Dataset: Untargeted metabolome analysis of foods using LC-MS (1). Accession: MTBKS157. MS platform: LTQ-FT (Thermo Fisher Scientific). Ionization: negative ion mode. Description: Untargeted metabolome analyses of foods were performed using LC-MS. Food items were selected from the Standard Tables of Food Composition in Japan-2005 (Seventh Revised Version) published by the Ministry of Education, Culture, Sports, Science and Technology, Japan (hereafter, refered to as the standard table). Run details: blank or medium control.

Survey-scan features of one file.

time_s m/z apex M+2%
2384 552.440 1.0e3 -
2384 613.834 5.3e2 -
2387 613.795 1.5e3 -
2387 552.416 1.1e3 -
2387 394.588 9.0e2 -
2387 502.200 5.9e2 -
2391 690.519 1.6e3 -
2391 424.940 9.2e2 -
2398 690.530 1.6e3 -
2402 1104.824 5.6e2 -
2405 613.837 1.3e3 -
2409 690.548 1.3e3 -
2417 613.803 1.4e3 -
2421 460.361 6.4e2 -
2421 502.209 5.7e2 -
2436 613.790 1.5e3 -
2436 690.505 1.5e3 -
2436 789.146 1.0e3 -
2436 552.413 9.5e2 -
2436 552.404 8.0e2 -
2436 424.936 7.9e2 -
2436 1380.979 7.3e2 -
2436 460.347 5.6e2 -
2440 424.929 5.9e2 -
2444 789.183 1.2e3 -
2447 424.954 8.9e2 -
2447 394.601 8.2e2 -
2451 502.214 5.6e2 -
2457 690.513 1.2e3 -
2457 394.585 8.1e2 -
2457 920.674 5.9e2 -
2464 613.807 1.5e3 -
2464 502.207 6.0e2 -
2472 394.606 9.1e2 -
2472 460.376 7.4e2 -
2472 502.223 7.1e2 -
2479 690.541 1.6e3 -
2479 613.817 1.6e3 -
2479 552.438 1.0e3 -
2479 394.604 8.0e2 -
2487 394.601 8.1e2 -
2487 920.718 6.3e2 -
2491 690.553 1.7e3 -
2491 552.446 1.1e3 -
2498 613.807 1.5e3 -
2498 690.531 1.4e3 -
2498 789.176 1.1e3 -
2498 552.432 8.4e2 -
2498 1382.935 5.3e2 -
2510 340.833 1.0e3 -
2510 190.927 7.7e2 -
2517 789.203 1.2e3 -
2521 690.564 1.5e3 -
2521 789.213 1.1e3 -
2521 424.971 7.4e2 -
2521 394.615 7.2e2 -
2521 502.231 5.4e2 -
2525 613.825 1.7e3 -
2533 690.545 1.5e3 -
2539 690.523 1.6e3 -
2539 613.806 1.4e3 -
2539 789.164 1.2e3 -
2539 552.423 9.7e2 -
2539 394.593 8.0e2 -
2545 552.437 8.5e2 -
2545 424.958 8.3e2 -
2545 460.368 6.3e2 -
2548 394.611 6.5e2 -
2571 690.532 1.6e3 -
2571 613.810 1.6e3 -
2571 789.174 1.1e3 -
2571 424.948 8.8e2 -
2571 394.595 7.7e2 -
2571 502.211 6.1e2 -
2582 502.226 5.4e2 -
2586 690.556 1.7e3 -
2586 789.199 1.1e3 -
2586 394.610 8.3e2 -
2590 552.451 1.1e3 -
2590 460.383 6.8e2 -
2590 920.725 5.8e2 -
2593 613.827 1.4e3 -
2593 1381.039 7.9e2 -
2597 613.795 1.5e3 -
2601 424.962 8.7e2 -
2601 460.375 6.0e2 -
2605 552.428 9.3e2 -
2605 394.596 7.8e2 -
2609 394.605 7.9e2 -
2616 552.439 1.2e3 -
2616 789.179 1.1e3 -
2620 690.530 1.6e3 -
2620 613.807 1.6e3 -
2620 552.427 1.1e3 -
2620 394.595 8.2e2 -
2620 424.948 7.7e2 -
2620 502.208 5.9e2 -
2631 789.195 1.1e3 -
2631 1104.856 6.4e2 -
2635 613.795 1.2e3 -
